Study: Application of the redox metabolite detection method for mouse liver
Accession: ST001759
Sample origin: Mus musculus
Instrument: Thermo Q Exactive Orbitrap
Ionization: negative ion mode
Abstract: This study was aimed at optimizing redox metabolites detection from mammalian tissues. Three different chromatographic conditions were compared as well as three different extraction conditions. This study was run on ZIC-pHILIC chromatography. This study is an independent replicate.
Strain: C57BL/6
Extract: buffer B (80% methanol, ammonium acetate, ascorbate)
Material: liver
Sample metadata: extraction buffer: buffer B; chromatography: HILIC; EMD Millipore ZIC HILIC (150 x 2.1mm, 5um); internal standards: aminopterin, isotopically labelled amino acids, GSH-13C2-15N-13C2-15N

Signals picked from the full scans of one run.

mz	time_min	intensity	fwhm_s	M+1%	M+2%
461.078	8.75	4.0e4	7	-	-
220.147	8.75	4.0e4	4	-	-
221.182	8.75	3.9e4	4	-	-
93.019	8.75	3.6e4	9	-	-
74.025	8.75	3.3e4	15	-	-
241.145	8.75	3.0e4	4	-	-
265.164	8.75	2.7e4	4	-	-
332.117	8.75	2.4e4	4	-	-
384.078	8.75	2.3e4	7	-	-
353.090	8.77	1.6e5	10	20	-
305.065	8.77	1.4e5	12	-	-
153.017	8.77	1.4e5	34	-	-
195.031	8.77	9.5e4	21	-	-
195.074	8.77	6.7e4	9	-	-
403.556	8.77	6.5e4	8	-	-
248.065	8.77	5.8e4	12	-	-
708.083	8.77	5.0e4	6	-	-
114.056	8.77	4.9e4	9	-	-
185.020	8.77	4.7e4	10	-	-
311.106	8.77	4.1e4	4	-	-
544.156	8.77	4.0e4	6	-	-
366.055	8.77	4.0e4	4	-	-
277.144	8.77	3.8e4	6	-	-
166.051	8.77	3.8e4	6	-	-
169.123	8.77	3.7e4	7	-	-
125.061	8.77	3.5e4	9	-	-
236.174	8.77	3.0e4	4	-	-
321.081	8.77	3.0e4	4	-	-
270.109	8.77	2.9e4	3	-	-
418.191	8.77	2.7e4	10	-	-
439.148	8.77	2.4e4	12	-	-
473.240	8.79	3.0e4	10	-	-
137.036	8.80	1.1e5	16	-	-
282.034	8.80	1.0e5	10	-	-
125.001	8.80	1.0e5	18	-	-
191.067	8.80	9.2e4	21	-	-
331.114	8.80	8.6e4	9	-	-
315.093	8.80	8.2e4	3	-	-
195.124	8.80	7.2e4	6	-	-
367.048	8.80	7.2e4	9	-	-
228.064	8.80	5.4e4	6	-	-
211.083	8.80	5.4e4	12	-	-
258.047	8.80	4.8e4	12	-	-
227.071	8.80	4.4e4	10	-	-
145.014	8.80	4.1e4	9	-	-
270.003	8.80	3.7e4	12	-	-
289.117	8.80	3.2e4	7	-	-
239.140	8.80	3.0e4	4	-	-
245.043	8.80	3.0e4	4	-	-
503.142	8.80	3.0e4	4	-	-
229.988	8.80	2.9e4	7	-	-
244.031	8.80	2.8e4	6	-	-
282.008	8.80	2.4e4	7	-	-
280.104	8.80	2.2e4	4	-	-
238.128	8.80	2.2e4	4	-	-
155.059	8.82	1.7e5	10	-	-
83.014	8.82	1.7e5	6	-	-
365.052	8.82	1.3e5	12	-	-
463.093	8.82	1.1e5	15	-	-
326.188	8.82	1.0e5	20	-	-
335.129	8.82	9.3e4	7	33	-
274.177	8.82	7.8e4	6	-	-
445.083	8.82	7.6e4	12	34	-
401.076	8.82	7.4e4	9	-	-
361.007	8.82	7.4e4	10	-	-
483.572	8.82	5.2e4	10	-	-
261.059	8.82	4.6e4	6	-	-
136.052	8.82	4.5e4	10	-	-
294.135	8.82	3.9e4	4	-	-
91.040	8.82	3.7e4	6	-	-
245.012	8.82	3.6e4	6	-	-
394.044	8.82	3.5e4	12	-	-
462.097	8.82	3.4e4	7	-	-
343.137	8.82	2.9e4	7	-	-
454.241	8.82	2.7e4	6	-	-
466.989	8.82	2.4e4	6	-	-
342.048	8.82	2.4e4	6	-	-
224.065	8.82	2.2e4	6	-	-
249.170	8.82	2.2e4	3	-	-
303.125	8.82	2.2e4	3	-	-
282.065	8.82	2.2e4	6	-	-
385.116	8.84	6.9e4	10	-	-
347.076	8.84	6.0e4	11	-	-
73.029	8.85	1.8e5	43	-	-
110.072	8.85	8.2e4	13	-	-
460.106	8.85	7.7e4	6	-	-
227.993	8.85	7.2e4	7	-	-
277.033	8.85	5.3e4	7	-	-
310.115	8.85	4.4e4	9	-	-
384.053	8.85	4.4e4	7	-	-
96.969	8.85	4.0e4	7	-	-
514.102	8.85	3.5e4	6	-	-
299.099	8.85	3.0e4	3	-	-
490.977	8.85	2.8e4	4	-	-
401.525	8.85	2.5e4	4	-	-
301.059	8.87	1.1e5	7	-	-
239.201	8.87	2.5e4	9	-	-
381.232	8.87	2.3e4	7	-	-
181.029	8.87	1.7e5	13	-	-
310.126	8.87	1.6e5	13	13	-
130.051	8.87	1.2e5	15	-	-
555.156	8.87	1.0e5	12	-	-
548.101	8.87	5.8e4	9	-	-
99.045	8.87	5.5e4	30	-	-
277.059	8.87	5.4e4	7	-	-
511.102	8.87	4.8e4	7	-	-
505.247	8.87	4.4e4	10	-	-
100.040	8.87	3.6e4	9	-	-
322.095	8.87	3.2e4	4	-	-
91.029	8.87	3.1e4	6	-	-
411.165	8.87	3.1e4	4	-	-
499.107	8.87	3.0e4	7	-	-
497.095	8.87	2.9e4	6	-	-
435.118	8.87	2.6e4	6	-	-
444.086	8.87	2.6e4	4	-	-
229.084	8.87	2.4e4	3	-	-
263.071	8.87	2.2e4	6	-	-
413.135	8.89	1.5e5	8	7	-
382.049	8.89	1.3e5	11	-	-
554.159	8.89	5.1e4	12	-	-
252.073	8.89	2.4e4	6	-	-
287.011	8.90	1.8e5	3	-	-
237.124	8.90	1.7e5	12	13	-
218.010	8.90	1.7e5	16	-	-
185.009	8.90	1.6e5	6	-	-
297.153	8.90	1.3e5	22	22	-
246.098	8.90	1.2e5	6	-	-
278.982	8.90	9.3e4	4	-	-
315.023	8.90	8.8e4	7	35	-
234.697	8.90	8.5e4	9	-	-
84.009	8.90	7.9e4	13	-	-
196.011	8.90	7.5e4	12	-	-
417.188	8.90	7.0e4	10	-	-
514.285	8.90	6.6e4	4	-	-
472.582	8.90	6.5e4	12	45	-
370.113	8.90	6.3e4	4	-	-
255.366	8.90	6.2e4	13	-	-
259.105	8.90	5.7e4	6	-	-
275.041	8.90	5.6e4	9	-	-
257.982	8.90	5.3e4	4	-	-
273.007	8.90	5.3e4	9	-	-
170.997	8.90	4.4e4	9	-	-
294.029	8.90	4.3e4	12	-	-
384.120	8.90	4.1e4	6	-	-
484.070	8.90	4.1e4	4	-	-
172.143	8.90	4.1e4	10	-	-
246.081	8.90	4.0e4	6	-	-
277.144	8.90	3.8e4	7	-	-
491.232	8.90	3.7e4	4	-	-
241.145	8.90	3.7e4	4	-	-
251.096	8.90	3.4e4	6	-	-
297.973	8.90	3.3e4	4	-	-
306.985	8.90	3.2e4	4	-	-
487.000	8.90	3.2e4	4	-	-
287.512	8.90	2.9e4	3	-	-
236.174	8.90	2.7e4	7	-	-
337.206	8.90	2.6e4	16	-	-
175.031	8.92	1.9e5	9	-	-
83.014	8.92	1.8e5	15	-	-
381.543	8.92	1.4e5	13	-	-
72.017	8.92	9.5e4	16	-	-
253.002	8.92	8.6e4	13	-	-
98.025	8.92	7.5e4	10	-	-
145.051	8.92	6.8e4	13	-	-
309.174	8.92	6.6e4	19	-	-
232.083	8.92	6.1e4	6	-	-
269.088	8.92	5.6e4	18	-	-
556.160	8.92	5.2e4	7	-	-
245.114	8.92	4.7e4	6	-	-
418.001	8.92	4.6e4	10	-	-
387.165	8.92	4.4e4	6	-	-
268.104	8.92	4.4e4	10	-	-
640.051	8.92	4.3e4	7	-	-
293.143	8.92	3.4e4	4	-	-
364.991	8.92	3.3e4	3	-	-
334.997	8.92	3.3e4	3	-	-
335.096	8.92	3.0e4	6	-	-
399.132	8.92	2.9e4	6	-	-
245.043	8.92	2.9e4	4	-	-
321.175	8.92	2.9e4	6	-	-
408.145	8.92	2.8e4	6	-	-
570.154	8.92	2.7e4	10	-	-
495.049	8.92	2.6e4	3	-	-
236.096	8.92	2.6e4	6	-	-
459.327	8.92	2.6e4	9	-	-
257.099	8.92	2.4e4	9	-	-
348.086	8.92	2.3e4	3	-	-
492.120	8.94	1.4e5	13	21	-
96.977	8.95	1.2e5	49	-	-
97.029	8.95	1.0e5	37	-	-
436.159	8.95	1.0e5	13	-	-
135.045	8.95	8.4e4	22	-	-
123.971	8.95	7.0e4	7	-	-
171.066	8.95	5.7e4	15	-	-
528.106	8.95	5.2e4	6	-	-
509.027	8.95	4.2e4	7	-	-
308.042	8.95	3.2e4	6	-	-
543.015	8.95	3.2e4	4	-	-
328.117	8.97	1.9e5	12	-	-
228.081	8.97	1.9e5	15	-	-
87.045	8.97	1.7e5	260	-	-
78.959	8.97	1.3e5	16	-	-
202.072	8.97	1.0e5	13	-	-
360.046	8.97	8.7e4	15	28	-
318.077	8.97	7.4e4	9	-	-
728.177	8.97	6.8e4	10	-	-
141.019	8.97	5.3e4	7	-	-
491.123	8.97	4.7e4	9	-	-
180.034	8.97	4.1e4	7	-	-
234.991	8.97	3.8e4	9	-	-
225.186	8.97	3.5e4	6	-	-
234.158	8.97	3.4e4	6	-	-
369.042	8.97	3.2e4	9	-	-
307.115	8.97	3.2e4	10	-	-
327.181	8.97	3.0e4	9	-	-
259.057	8.97	2.8e4	4	-	-
313.035	8.97	2.7e4	6	-	-
407.096	8.97	2.3e4	9	-	-
534.105	8.99	1.8e5	13	-	-
255.032	8.99	1.4e5	12	-	-
571.151	8.99	6.6e4	13	14	-
353.097	9.00	1.7e5	14	-	-
90.028	9.00	1.6e5	34	-	-
206.010	9.00	1.3e5	24	-	-
316.117	9.00	8.9e4	12	-	-
226.049	9.00	7.9e4	7	-	-
266.151	9.00	7.6e4	4	-	-
78.957	9.00	7.4e4	16	-	-
209.030	9.00	5.6e4	7	-	-
575.145	9.00	5.0e4	9	-	-
551.123	9.00	4.9e4	10	-	-
506.125	9.00	4.7e4	14	-	-
123.009	9.00	4.6e4	12	-	-
185.082	9.00	4.5e4	6	-	-
501.216	9.00	4.1e4	10	-	-
224.083	9.00	4.0e4	7	-	-
493.271	9.00	3.8e4	6	-	-
227.071	9.00	3.8e4	4	-	-
395.065	9.00	3.8e4	6	-	-
294.181	9.00	3.7e4	9	-	-
357.089	9.00	3.6e4	6	-	-
380.089	9.00	3.2e4	3	-	-
320.101	9.00	2.3e4	6	-	-
333.059	9.02	5.0e4	9	-	-
542.113	9.02	3.1e4	15	-	-
603.160	9.02	1.5e5	10	35	-
123.999	9.02	1.3e5	15	-	-
129.056	9.02	1.1e5	140	-	-
302.035	9.02	9.7e4	17	-	-
124.022	9.02	9.3e4	15	-	-
618.070	9.02	8.9e4	14	-	-
162.049	9.02	8.7e4	25	-	-
533.108	9.02	6.2e4	10	-	-
441.181	9.02	6.1e4	6	-	-
397.080	9.02	5.7e4	7	-	-
535.108	9.02	5.4e4	9	-	-
294.022	9.02	4.8e4	4	-	-
534.071	9.02	4.5e4	12	-	-
103.999	9.02	4.5e4	9	-	-
474.110	9.02	3.8e4	4	-	-
329.120	9.02	3.7e4	4	-	-
221.182	9.02	3.5e4	4	-	-
349.044	9.02	3.2e4	6	-	-
278.999	9.02	3.1e4	4	-	-
515.233	9.02	2.7e4	10	-	-
538.082	9.04	3.7e4	10	-	-
378.073	9.05	1.4e5	22	-	-
84.009	9.05	1.1e5	27	-	-
96.969	9.05	1.0e5	7	-	-
166.018	9.05	8.7e4	6	-	-
367.053	9.05	7.8e4	7	-	-
192.991	9.05	7.7e4	7	-	-
86.516	9.05	5.7e4	12	-	-
322.022	9.05	5.4e4	4	-	-
631.142	9.05	5.3e4	12	-	-
340.204	9.05	5.1e4	21	-	-
295.060	9.05	4.8e4	11	-	-
353.201	9.05	4.5e4	6	-	-
436.113	9.05	4.4e4	6	-	-
487.201	9.05	4.1e4	12	-	-
369.068	9.05	4.0e4	6	-	-
406.023	9.05	3.8e4	6	-	-
306.985	9.05	3.7e4	4	-	-
275.041	9.05	3.6e4	6	-	-
612.086	9.05	3.5e4	4	-	-
275.023	9.05	3.5e4	3	-	-
549.047	9.05	3.4e4	10	-	-
396.961	9.05	3.4e4	6	-	-
364.992	9.05	3.2e4	4	-	-
234.992	9.05	3.2e4	6	-	-
396.083	9.05	2.9e4	4	-	-
280.236	9.05	2.8e4	4	-	-
530.073	9.07	2.3e4	13	-	-
127.006	9.07	1.2e5	18	-	-
142.015	9.07	1.2e5	15	-	-
218.067	9.07	1.1e5	16	-	-
319.100	9.07	1.0e5	13	-	-
527.122	9.07	9.3e4	9	-	-
70.030	9.07	8.2e4	10	-	-
346.084	9.07	7.6e4	12	-	-
235.121	9.07	6.7e4	4	-	-
349.064	9.07	6.5e4	12	-	-
161.009	9.07	5.7e4	16	-	-
254.221	9.07	4.2e4	23	-	-
250.020	9.07	4.1e4	13	-	-
319.048	9.07	3.6e4	10	-	-
354.100	9.07	3.4e4	3	-	-
241.145	9.07	3.4e4	7	-	-
244.083	9.07	2.8e4	3	-	-
358.046	9.10	1.6e5	15	-	-
596.086	9.10	1.4e5	13	22	16
846.121	9.10	1.3e5	13	-	-
971.135	9.10	1.2e5	10	-	-
316.035	9.10	7.9e4	7	-	-
332.063	9.10	3.9e4	6	-	-
326.129	9.10	3.6e4	16	-	-
402.165	9.10	3.6e4	4	-	-
251.024	9.10	3.6e4	5	-	-
393.536	9.10	3.3e4	4	-	-
239.140	9.10	3.3e4	4	-	-
377.054	9.10	2.9e4	4	-	-
550.126	9.10	2.5e4	10	-	-
227.072	9.12	4.3e4	8	-	-
523.029	9.12	3.8e4	13	-	-
373.058	9.12	3.3e4	3	-	-
303.039	9.12	2.6e4	3	-	-
522.035	9.12	2.5e4	6	-	-
282.033	9.12	2.4e4	6	-	-
874.102	9.14	1.2e5	10	-	-
374.054	9.14	1.0e5	13	-	-
374.037	9.14	8.0e4	11	32	-
141.019	9.14	7.1e4	10	-	-
302.100	9.14	6.9e4	12	-	-
284.268	9.14	4.8e4	32	-	-
441.106	9.14	4.1e4	4	-	-
370.093	9.14	2.9e4	4	-	-
648.047	9.14	2.9e4	4	-	-
106.981	9.17	1.7e5	22	-	-
80.965	9.17	1.7e5	200	-	-
245.078	9.17	9.6e4	10	-	-
381.085	9.17	5.6e4	18	-	-
200.174	9.17	5.3e4	89	-	-
272.008	9.17	5.1e4	3	-	-
626.064	9.17	4.4e4	9	-	-
625.070	9.17	4.1e4	11	-	-
268.075	9.17	3.9e4	4	-	-
234.158	9.17	3.6e4	7	-	-
253.056	9.19	1.6e5	26	-	-
311.019	9.19	1.2e5	6	-	-
365.136	9.19	5.2e4	9	-	-
305.212	9.19	4.2e4	11	-	-
169.123	9.19	3.4e4	7	-	-
304.980	9.19	3.0e4	7	-	-
149.097	9.19	3.0e4	7	-	-
443.105	9.19	2.4e4	6	-	-
502.050	9.19	2.2e4	4	-	-
912.136	9.22	1.0e5	12	-	-
789.123	9.22	7.3e4	10	-	-
411.984	9.22	5.8e4	12	-	-
665.070	9.22	5.0e4	9	11	-
224.083	9.22	4.7e4	9	-	-
255.032	9.22	4.2e4	4	-	-
295.060	9.22	3.3e4	3	-	-
408.012	9.22	2.4e4	9	-	-
164.000	9.24	1.6e5	30	-	-
521.033	9.24	1.5e5	19	-	-
273.000	9.24	1.1e5	15	-	-
123.997	9.24	8.6e4	6	-	-
320.066	9.24	7.8e4	10	-	-
646.051	9.24	7.6e4	12	-	-
286.978	9.24	7.1e4	20	-	-
213.186	9.24	6.6e4	27	-	-
169.087	9.24	5.0e4	19	-	-
101.072	9.24	4.9e4	10	-	-
842.171	9.24	4.5e4	13	-	-
436.113	9.24	4.1e4	6	-	-
396.019	9.24	4.0e4	14	-	-
154.087	9.24	3.8e4	12	-	-
107.050	9.24	2.7e4	15	-	-
277.144	9.24	2.7e4	15	-	-
433.039	9.24	2.5e4	7	-	-
308.023	9.24	2.4e4	12	-	-
270.077	9.24	2.4e4	6	-	-
87.460	9.24	2.4e4	6	-	-
339.074	9.26	3.8e4	4	-	-
319.048	9.26	3.7e4	11	-	-
307.115	9.26	3.6e4	3	-	-
396.006	9.26	3.0e4	13	-	-
146.059	9.27	1.1e5	15	-	-
109.041	9.27	1.1e5	19	-	-
313.071	9.27	1.1e5	7	-	-
112.986	9.27	7.6e4	205	-	-
103.999	9.27	6.0e4	19	-	-
125.035	9.27	5.9e4	9	-	-
392.087	9.27	5.9e4	4	-	-
99.045	9.27	5.7e4	21	-	-
322.083	9.27	5.3e4	10	-	-
201.020	9.27	5.2e4	12	-	-
364.089	9.27	5.2e4	18	-	-
543.015	9.27	4.7e4	9	-	-
